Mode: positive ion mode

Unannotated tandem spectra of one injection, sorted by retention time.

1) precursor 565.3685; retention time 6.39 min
mz = [565.3710, 563.3558, 562.3460, 562.4050, 563.2787, 548.3713, 293.2061, 123.1156, 563.1334, 298.1427]
intensity = [100, 68, 23, 19, 16, 11, 11, 9, 9, 9]

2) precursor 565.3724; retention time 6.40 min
mz = [565.3714, 563.3502, 562.4038, 562.3418, 524.3146, 531.4288, 133.1104, 405.2607, 291.1534, 365.1236]
intensity = [100, 68, 53, 22, 11, 10, 10, 9, 8, 8]

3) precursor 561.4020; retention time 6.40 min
mz = [559.3209, 453.3395, 559.3633, 173.1348, 227.1364, 277.1435, 499.3451, 454.3479, 293.2094, 185.1336]
intensity = [100, 57, 37, 35, 35, 35, 35, 34, 32, 31]

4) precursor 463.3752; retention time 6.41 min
mz = [461.3224, 445.3787, 461.3734, 403.3149, 447.3121, 460.3214, 317.1662, 409.3512, 127.1101, 168.0930]
intensity = [100, 17, 17, 12, 11, 11, 11, 11, 10, 10]

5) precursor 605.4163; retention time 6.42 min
mz = [605.4241, 603.3732, 321.2365, 603.4323, 307.2224, 265.1435, 585.3646, 587.4359, 135.1222, 602.3964]
intensity = [100, 19, 19, 15, 11, 10, 9, 8, 7, 7]

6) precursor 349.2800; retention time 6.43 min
mz = [349.2807, 149.1339, 347.2548, 233.1858, 345.2072, 241.1948, 327.1791, 214.1014, 328.7263, 135.1161]
intensity = [100, 9, 9, 8, 8, 8, 7, 7, 7, 7]

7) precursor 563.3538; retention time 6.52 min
mz = [563.3596, 561.3384, 561.2921, 560.4035, 182.1180, 265.1445, 520.8663, 319.2202, 245.1405, 268.0630]
intensity = [100, 58, 15, 9, 9, 8, 7, 7, 6, 6]

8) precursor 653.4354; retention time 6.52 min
mz = [653.4387, 651.4240, 650.4050, 651.3972, 635.4161, 147.0796, 329.2380, 187.1093, 323.7439, 349.2448]
intensity = [100, 41, 30, 28, 17, 16, 14, 13, 13, 12]

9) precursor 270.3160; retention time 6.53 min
mz = [270.3170, 97.1004, 246.1773, 151.1496, 163.0260, 135.0433, 225.1257, 85.1022, 112.0854, 253.2178]
intensity = [100, 10, 8, 7, 6, 6, 6, 5, 5, 5]

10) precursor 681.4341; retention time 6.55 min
mz = [681.4354, 679.4391, 493.3247, 678.4194, 379.3177, 153.0900, 385.2217, 395.2612, 334.2396, 663.4109]
intensity = [100, 13, 6, 6, 4, 3, 3, 3, 3, 3]

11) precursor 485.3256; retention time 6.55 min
mz = [485.3286, 439.3207, 483.3133, 193.1142, 412.3313, 411.3426, 483.3491, 411.3285, 440.3283, 187.1468]
intensity = [100, 22, 15, 15, 13, 10, 10, 9, 9, 7]

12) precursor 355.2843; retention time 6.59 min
mz = [355.2802, 133.1004, 147.1175, 334.2047, 131.0876, 95.0941, 217.1671, 237.2204, 323.2839, 319.2586]
intensity = [100, 18, 14, 12, 11, 11, 11, 11, 10, 10]

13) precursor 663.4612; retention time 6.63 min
mz = [663.4652, 184.0696, 167.1012, 661.3869, 363.2782, 661.4268, 301.1753, 661.3364, 334.2416, 222.1469]
intensity = [100, 13, 11, 11, 10, 10, 9, 8, 8, 8]

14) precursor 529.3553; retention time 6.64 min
mz = [529.3499, 511.3549, 469.3279, 185.1294, 189.1652, 527.3575, 512.3426, 527.3362, 452.3313, 513.3521]
intensity = [100, 16, 12, 10, 10, 9, 8, 7, 7, 7]

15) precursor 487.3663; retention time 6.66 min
mz = [487.3613, 485.3175, 471.3225, 467.3681, 425.3362, 469.3934, 173.1302, 485.3903, 245.2038, 313.2720]
intensity = [100, 27, 13, 8, 8, 8, 7, 7, 7, 7]

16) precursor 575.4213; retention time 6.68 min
mz = [575.4131, 413.3766, 395.3627, 414.3865, 573.3338, 573.3734, 255.2089, 159.1244, 415.3909, 188.1402]
intensity = [100, 74, 26, 22, 11, 11, 10, 9, 9, 7]

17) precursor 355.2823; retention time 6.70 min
mz = [355.2815, 263.2369, 95.0872, 337.2755, 121.1019, 319.2626, 245.2278, 135.1221, 149.1343, 243.0431]
intensity = [100, 18, 14, 12, 11, 9, 8, 5, 5, 5]

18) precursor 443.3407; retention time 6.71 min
mz = [443.3405, 121.1037, 441.3434, 426.3432, 425.3111, 425.3740, 95.0864, 441.3022, 157.1038, 247.2110]
intensity = [100, 7, 7, 6, 6, 6, 5, 5, 4, 4]

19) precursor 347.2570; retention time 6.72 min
mz = [347.2590, 137.1392, 139.0815, 345.2912, 205.0984, 93.0669, 151.0990, 211.0419, 337.1291, 97.1018]
intensity = [100, 9, 7, 7, 6, 6, 5, 5, 5, 5]

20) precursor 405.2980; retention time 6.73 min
mz = [405.2972, 403.2771, 123.1174, 95.0833, 361.2685, 99.0405, 265.1482, 227.2012, 385.2716, 362.3437]
intensity = [100, 18, 6, 6, 5, 5, 5, 4, 4, 3]

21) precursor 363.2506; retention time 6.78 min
mz = [363.2531, 361.2787, 185.1294, 267.0757, 343.1990, 83.0632, 334.2629, 345.3132, 358.2222, 330.1589]
intensity = [100, 33, 8, 8, 7, 7, 6, 6, 6, 6]

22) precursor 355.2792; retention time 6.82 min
mz = [355.2800, 353.3114, 335.3040, 337.3146, 203.1079, 339.2735, 201.1317, 337.2808, 217.1186, 317.2881]
intensity = [100, 4, 4, 3, 3, 2, 2, 2, 2, 2]

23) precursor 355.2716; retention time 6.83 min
mz = [217.1225, 201.1268, 203.1045, 335.2943, 149.0922, 95.0874, 353.3371, 121.0977, 204.1078, 185.1299]
intensity = [100, 36, 35, 31, 28, 26, 24, 16, 16, 15]

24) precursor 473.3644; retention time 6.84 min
mz = [209.1919, 191.1841, 251.0470, 419.2321, 363.1639, 307.1067, 471.3453, 471.3228, 455.3172, 471.2604]
intensity = [100, 59, 55, 55, 52, 51, 45, 40, 28, 27]

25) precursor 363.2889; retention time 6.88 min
mz = [363.2862, 361.2259, 163.1473, 348.3019, 123.1185, 361.2634, 225.1445, 265.0752, 205.1431, 209.1890]
intensity = [100, 16, 14, 13, 8, 8, 8, 7, 6, 6]

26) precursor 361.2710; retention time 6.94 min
mz = [361.2662, 95.0915, 268.3033, 172.9900, 161.1282, 177.0946, 85.0638, 133.0977, 102.0537, 327.1994]
intensity = [100, 9, 9, 6, 6, 6, 6, 6, 5, 5]

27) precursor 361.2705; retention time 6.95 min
mz = [361.2677, 93.0718, 359.2537, 201.1530, 109.1024, 217.1231, 147.1161, 160.0866, 201.0474, 216.0676]
intensity = [100, 11, 11, 9, 8, 8, 8, 8, 8, 8]

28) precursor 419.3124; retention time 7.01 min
mz = [419.3132, 417.3401, 417.2958, 401.3035, 399.3107, 79.0499, 133.1019, 287.2823, 120.9674, 381.3250]
intensity = [100, 23, 22, 10, 8, 8, 8, 8, 7, 7]

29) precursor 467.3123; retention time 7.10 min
mz = [465.3290, 465.2914, 467.3102, 465.3840, 431.3546, 449.3054, 411.3392, 429.3390, 453.3592, 450.3588]
intensity = [100, 89, 80, 31, 26, 25, 23, 18, 17, 17]

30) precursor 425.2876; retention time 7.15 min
mz = [425.2876, 423.2870, 407.3622, 423.3265, 409.3119, 389.3395, 391.3261, 381.3176, 95.0891, 391.3625]
intensity = [100, 12, 6, 5, 4, 2, 2, 2, 2, 2]

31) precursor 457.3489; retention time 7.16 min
mz = [457.3532, 439.3562, 455.3528, 439.3271, 455.3125, 437.3340, 421.3457, 411.3318, 422.3583, 121.1019]
intensity = [100, 7, 6, 5, 5, 4, 3, 3, 3, 3]

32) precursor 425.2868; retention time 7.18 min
mz = [425.2881, 423.2934, 409.3091, 189.1273, 407.3481, 405.3391, 135.1169, 423.3437, 191.1034, 423.3809]
intensity = [100, 5, 5, 5, 4, 4, 4, 4, 3, 3]

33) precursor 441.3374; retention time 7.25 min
mz = [423.3282, 441.3389, 424.3331, 285.1862, 439.3219, 354.2906, 119.0904, 147.1189, 109.1034, 267.1750]
intensity = [100, 63, 21, 14, 11, 9, 9, 8, 7, 7]

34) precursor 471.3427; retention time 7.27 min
mz = [471.3468, 393.3406, 119.0865, 423.3273, 123.0416, 455.3476, 469.3577, 453.3345, 369.3140, 468.3520]
intensity = [100, 10, 8, 7, 7, 7, 7, 7, 6, 6]

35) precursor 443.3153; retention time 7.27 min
mz = [443.3129, 423.3275, 441.3378, 424.3296, 285.1913, 149.1362, 107.0841, 147.1145, 189.1659, 109.1000]
intensity = [100, 74, 59, 28, 19, 15, 14, 10, 10, 10]

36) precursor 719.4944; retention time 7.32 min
mz = [719.4891, 717.4487, 716.4590, 717.4898, 452.3283, 287.1661, 334.2828, 349.2992, 161.1489, 361.2640]
intensity = [100, 19, 17, 14, 12, 11, 9, 9, 8, 8]

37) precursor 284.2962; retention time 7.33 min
mz = [284.2962, 83.0837, 111.1188, 219.1711, 155.0946, 265.1305, 116.0980, 163.1072, 113.0622, 227.1283]
intensity = [100, 10, 6, 6, 5, 5, 5, 5, 4, 4]

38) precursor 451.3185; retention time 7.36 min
mz = [451.3199, 449.3359, 431.3440, 437.3257, 449.2897, 435.3159, 413.3471, 433.3734, 239.1387, 448.3350]
intensity = [100, 7, 5, 4, 4, 4, 4, 4, 4, 3]

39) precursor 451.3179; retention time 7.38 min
mz = [451.3189, 449.3141, 449.3574, 448.3444, 437.3275, 433.3657, 435.3215, 431.3611, 145.1022, 407.3253]
intensity = [100, 11, 9, 5, 4, 3, 3, 3, 3, 3]

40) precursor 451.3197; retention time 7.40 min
mz = [451.3188, 449.3100, 435.3279, 449.3649, 448.3575, 407.3395, 145.1029, 257.1537, 191.1413, 431.3857]
intensity = [100, 12, 6, 5, 4, 3, 2, 2, 2, 2]

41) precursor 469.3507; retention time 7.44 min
mz = [469.3524, 423.3320, 451.3288, 466.3436, 157.0840, 467.3260, 467.3486, 217.1978, 161.1326, 393.3204]
intensity = [100, 17, 16, 15, 13, 13, 12, 11, 11, 11]

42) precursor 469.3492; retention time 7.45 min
mz = [469.3490, 423.3282, 453.3330, 466.3295, 451.3229, 83.0843, 467.3454, 175.0991, 425.3349, 409.3201]
intensity = [100, 20, 17, 13, 12, 11, 10, 8, 8, 5]

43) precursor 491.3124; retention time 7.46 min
mz = [491.3171, 489.3562, 489.3928, 489.2965, 451.3135, 470.3522, 488.3444, 443.3588, 471.3610, 488.3953]
intensity = [100, 63, 34, 12, 12, 9, 9, 6, 5, 5]

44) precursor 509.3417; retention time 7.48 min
mz = [509.3436, 507.3644, 507.3290, 465.3344, 506.3529, 507.2929, 466.3369, 333.2728, 507.4413, 223.1100]
intensity = [100, 19, 18, 10, 8, 7, 6, 6, 6, 4]

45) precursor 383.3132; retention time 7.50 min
mz = [383.3110, 365.3166, 363.3196, 135.1162, 175.1426, 121.1028, 364.3291, 297.2165, 125.1347, 85.0995]
intensity = [100, 24, 16, 11, 11, 8, 7, 6, 6, 6]

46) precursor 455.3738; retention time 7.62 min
mz = [453.3338, 435.3267, 439.3662, 453.3788, 121.1025, 133.1046, 95.0843, 437.3398, 153.0931, 135.1194]
intensity = [100, 51, 28, 28, 28, 26, 24, 21, 20, 19]

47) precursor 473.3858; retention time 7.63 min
mz = [455.3764, 313.2768, 471.3422, 456.3807, 239.2387, 217.1459, 314.2798, 247.0699, 218.1454, 457.3578]
intensity = [100, 46, 38, 29, 18, 17, 13, 10, 7, 7]

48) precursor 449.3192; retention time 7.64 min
mz = [447.3482, 413.3381, 431.3664, 109.1009, 446.3737, 429.3409, 123.1244, 149.1303, 163.1146, 98.9829]
intensity = [100, 30, 18, 18, 16, 15, 14, 14, 14, 14]

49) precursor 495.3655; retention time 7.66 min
mz = [495.3582, 493.3462, 109.1034, 493.4005, 493.3075, 492.3604, 205.1996, 111.0431, 239.1273, 101.0750]
intensity = [100, 19, 9, 9, 8, 8, 8, 6, 6, 5]

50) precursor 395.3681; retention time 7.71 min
mz = [395.3693, 149.1366, 393.3027, 379.3203, 215.1849, 377.3410, 361.3145, 105.0673, 123.1152, 227.1811]
intensity = [100, 16, 15, 15, 12, 11, 11, 11, 11, 11]

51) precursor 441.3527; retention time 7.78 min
mz = [441.3546, 425.3419, 426.3502, 439.3292, 423.3313, 159.1166, 424.3298, 383.3300, 175.1480, 427.3425]
intensity = [100, 38, 9, 6, 5, 5, 4, 4, 4, 4]

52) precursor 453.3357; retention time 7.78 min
mz = [453.3348, 427.3625, 451.3307, 435.3307, 437.3406, 451.3726, 205.1931, 185.1310, 415.3523, 98.9823]
intensity = [100, 14, 7, 6, 6, 5, 5, 5, 5, 4]

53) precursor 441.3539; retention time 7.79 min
mz = [441.3533, 425.3399, 439.3491, 438.3433, 426.3440, 421.3603, 383.3280, 423.3225, 107.0864, 109.1027]
intensity = [100, 46, 11, 8, 5, 5, 4, 4, 4, 3]

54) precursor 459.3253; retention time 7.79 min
mz = [459.3260, 457.3260, 444.3044, 147.1252, 327.2724, 418.2391, 439.3521, 398.3464, 159.1107, 161.1361]
intensity = [100, 5, 2, 2, 2, 2, 2, 2, 1, 1]

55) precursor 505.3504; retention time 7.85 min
mz = [505.3471, 461.3290, 503.4037, 503.3642, 465.3311, 462.3300, 502.3560, 215.1026, 467.3580, 211.1324]
intensity = [100, 21, 15, 13, 13, 9, 8, 7, 7, 6]

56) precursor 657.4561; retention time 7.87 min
mz = [401.2173, 227.1286, 383.2072, 483.3703, 217.1052, 469.3485, 213.1119, 157.0811, 639.4366, 655.4285]
intensity = [100, 80, 79, 57, 48, 44, 40, 34, 25, 25]

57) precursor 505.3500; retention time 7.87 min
mz = [505.3504, 503.3745, 461.3289, 463.3545, 481.3623, 213.1733, 463.3251, 449.3573, 503.2975, 191.1606]
intensity = [100, 43, 26, 25, 13, 10, 10, 9, 8, 8]

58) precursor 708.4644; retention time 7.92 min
mz = [708.4664, 705.4899, 705.4717, 706.4698, 352.2234, 705.3570, 517.3360, 704.5024, 691.4957, 171.1247]
intensity = [100, 67, 66, 40, 16, 15, 14, 14, 13, 12]

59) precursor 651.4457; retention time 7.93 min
mz = [651.4455, 649.4236, 395.2012, 649.9235, 648.4298, 491.3430, 157.0763, 648.4634, 505.3470, 213.1137]
intensity = [100, 24, 9, 8, 7, 7, 5, 5, 4, 4]

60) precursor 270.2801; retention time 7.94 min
mz = [270.2806, 95.0867, 161.1443, 157.1013, 253.2735, 268.1827, 252.2785, 268.1592, 228.0828]
intensity = [100, 9, 9, 8, 7, 6, 6, 5, 4]
